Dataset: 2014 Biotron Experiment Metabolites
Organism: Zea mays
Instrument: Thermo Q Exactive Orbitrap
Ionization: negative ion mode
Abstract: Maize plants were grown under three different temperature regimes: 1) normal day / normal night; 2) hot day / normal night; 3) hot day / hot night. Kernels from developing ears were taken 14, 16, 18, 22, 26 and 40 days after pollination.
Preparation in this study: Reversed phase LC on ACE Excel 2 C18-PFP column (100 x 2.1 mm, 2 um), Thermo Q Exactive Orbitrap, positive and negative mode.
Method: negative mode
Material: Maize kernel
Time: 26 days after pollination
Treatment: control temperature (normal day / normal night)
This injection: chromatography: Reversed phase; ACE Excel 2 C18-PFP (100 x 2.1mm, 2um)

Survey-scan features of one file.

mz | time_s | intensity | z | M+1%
135.0311 | 1021 | 8.2e5 | - | -
182.0471 | 1021 | 8.0e5 | 1 | 7
146.0359 | 1021 | 8.0e5 | 1 | 9
159.0310 | 1021 | 7.8e5 | - | -
159.0674 | 1021 | 7.4e5 | - | -
132.0312 | 1021 | 7.4e5 | - | -
146.0471 | 1021 | 7.4e5 | 1 | 7
168.0315 | 1021 | 6.0e5 | - | -
121.0518 | 1021 | 5.6e5 | - | -
150.0307 | 1021 | 5.4e5 | - | -
152.9392 | 1021 | 5.4e5 | - | -
144.0313 | 1021 | 5.4e5 | - | -
193.9421 | 1021 | 5.2e5 | - | -
173.0465 | 1021 | 5.1e5 | - | -
171.9336 | 1021 | 4.9e5 | - | -
124.0515 | 1021 | 4.9e5 | - | -
145.0154 | 1021 | 4.8e5 | - | -
80.0248 | 1021 | 4.7e5 | - | -
160.0625 | 1021 | 4.7e5 | - | -
158.0359 | 1021 | 4.7e5 | - | -
147.0675 | 1021 | 4.5e5 | - | -
169.0390 | 1021 | 4.4e5 | - | -
133.0155 | 1021 | 4.3e5 | - | -
116.0253 | 1022 | 1.1e7 | 1 | 7
106.0407 | 1022 | 9.4e6 | 1 | 5
90.0093 | 1022 | 6.6e6 | 1 | 4
117.0205 | 1022 | 6.2e6 | 1 | 5
130.0410 | 1022 | 3.5e6 | 1 | 7
103.0173 | 1022 | 2.7e6 | 1 | 6
120.0202 | 1022 | 2.6e6 | 1 | 5
157.0517 | 1022 | 2.2e6 | 1 | 8
144.0440 | 1022 | 2.2e6 | 1 | 7
155.0361 | 1022 | 2.1e6 | 1 | 8
104.0252 | 1022 | 2.1e6 | 1 | 5
114.0097 | 1022 | 1.6e6 | - | -
121.0281 | 1022 | 1.6e6 | - | -
118.0046 | 1022 | 1.5e6 | 1 | 5
132.0202 | 1022 | 1.5e6 | 1 | 6
156.0314 | 1022 | 1.3e6 | 1 | 8
119.0363 | 1022 | 1.1e6 | 1 | 6
120.0566 | 1022 | 1.1e6 | 1 | 7
95.0247 | 1022 | 9.4e5 | - | -
169.0515 | 1022 | 7.9e5 | - | -
104.0126 | 1022 | 6.6e5 | - | -
144.0564 | 1022 | 6.1e5 | - | -
107.0122 | 1022 | 6.0e5 | - | -
167.9391 | 1022 | 5.8e5 | 1 | 10
136.0514 | 1022 | 5.7e5 | - | -
148.9447 | 1022 | 5.4e5 | - | -
158.0594 | 1022 | 5.2e5 | - | -
109.0405 | 1022 | 5.2e5 | - | -
93.0202 | 1022 | 4.3e5 | - | -
83.0245 | 1022 | 1.5e7 | 1 | 3
92.0250 | 1022 | 8.4e6 | 1 | 4
118.0410 | 1022 | 5.0e6 | 1 | 7
129.0333 | 1022 | 1.8e6 | 1 | 7
93.0089 | 1022 | 1.6e6 | 1 | 4
107.0248 | 1022 | 1.1e6 | 1 | 6
80.0009 | 1022 | 5.8e5 | - | -
79.0170 | 1022 | 5.4e5 | - | -
134.0596 | 1022 | 4.3e5 | - | -
105.0330 | 1022 | 2.3e6 | - | -
91.0296 | 1022 | 1.7e6 | - | -
142.0282 | 1022 | 7.2e5 | - | -
109.0040 | 1022 | 4.5e5 | - | -
124.0278 | 1023 | 1.0e6 | 1 | 6
119.0488 | 1023 | 1.6e6 | 1 | 7
90.0093 | 1026 | 5.6e6 | - | -
89.0140 | 1026 | 3.9e6 | 1 | 6
114.0097 | 1026 | 1.5e6 | - | -
117.0331 | 1026 | 1.2e6 | - | -
79.0295 | 1026 | 8.5e5 | 1 | 4
78.0217 | 1026 | 5.5e5 | - | -
141.0207 | 1028 | 5.6e6 | - | -
114.0098 | 1028 | 4.3e6 | 1 | 6
140.0256 | 1028 | 3.5e6 | 1 | 7
142.0160 | 1028 | 2.4e6 | 1 | 6
165.0207 | 1028 | 2.2e6 | - | -
113.0145 | 1028 | 2.2e6 | 1 | 6
115.0301 | 1028 | 2.1e6 | 1 | 7
127.0176 | 1028 | 2.1e6 | 1 | 5
128.0129 | 1028 | 2.1e6 | 1 | 4
133.9449 | 1028 | 1.7e6 | - | -
128.0254 | 1028 | 1.7e6 | 1 | 7
142.0410 | 1028 | 1.7e6 | - | -
167.0362 | 1028 | 1.6e6 | - | -
119.9422 | 1028 | 1.5e6 | - | -
166.0160 | 1028 | 1.5e6 | - | -
154.0285 | 1028 | 1.5e6 | - | -
148.9448 | 1028 | 1.4e6 | - | -
135.9371 | 1028 | 1.4e6 | - | -
168.0317 | 1028 | 1.4e6 | - | -
109.9339 | 1028 | 1.3e6 | - | -
125.9290 | 1028 | 1.2e6 | - | -
149.9399 | 1028 | 1.1e6 | - | -
144.0204 | 1028 | 1.1e6 | - | -
102.0095 | 1028 | 1.1e6 | 1 | 5
144.0314 | 1028 | 1.0e6 | - | -
154.0411 | 1028 | 9.9e5 | - | -
132.0315 | 1028 | 9.7e5 | - | -
124.9446 | 1028 | 9.5e5 | - | -
192.0316 | 1028 | 8.7e5 | - | -
138.0098 | 1028 | 8.3e5 | - | -
118.0161 | 1028 | 8.2e5 | - | -
164.0256 | 1028 | 8.2e5 | - | -
126.0099 | 1028 | 8.0e5 | - | -
108.9495 | 1028 | 7.6e5 | - | -
179.0361 | 1028 | 7.3e5 | - | -
191.0366 | 1028 | 7.2e5 | - | -
135.0313 | 1028 | 7.2e5 | - | -
166.0409 | 1028 | 7.0e5 | - | -
168.0439 | 1028 | 6.9e5 | - | -
126.0225 | 1028 | 6.9e5 | - | -
123.9368 | 1028 | 6.9e5 | - | -
181.0519 | 1028 | 6.8e5 | - | -
180.0315 | 1028 | 6.6e5 | - | -
153.0331 | 1028 | 6.4e5 | - | -
126.9369 | 1028 | 6.2e5 | - | -
139.0303 | 1028 | 6.2e5 | - | -
151.9321 | 1028 | 6.2e5 | - | -
140.0130 | 1028 | 6.1e5 | - | -
109.9421 | 1028 | 6.0e5 | - | -
159.0429 | 1028 | 6.0e5 | - | -
145.0156 | 1028 | 5.9e5 | - | -
152.0129 | 1028 | 5.5e5 | - | -
133.0156 | 1028 | 5.2e5 | - | -
183.0424 | 1028 | 5.2e5 | - | -
178.0287 | 1028 | 5.2e5 | - | -
141.9238 | 1028 | 5.2e5 | - | -
190.0158 | 1028 | 5.1e5 | - | -
152.0254 | 1028 | 5.1e5 | - | -
120.0319 | 1028 | 5.0e5 | - | -
112.0067 | 1028 | 4.9e5 | - | -
194.0471 | 1028 | 4.9e5 | - | -
107.9416 | 1028 | 4.8e5 | - | -
134.0474 | 1028 | 4.7e5 | - | -
206.0473 | 1028 | 4.4e5 | - | -
155.0237 | 1028 | 4.4e5 | - | -
169.0272 | 1028 | 4.3e5 | - | -
120.9500 | 1028 | 4.3e5 | - | -
179.0236 | 1028 | 4.3e5 | - | -
88.0062 | 1029 | 8.0e5 | - | -
127.0176 | 1031 | 4.3e5 | - | -
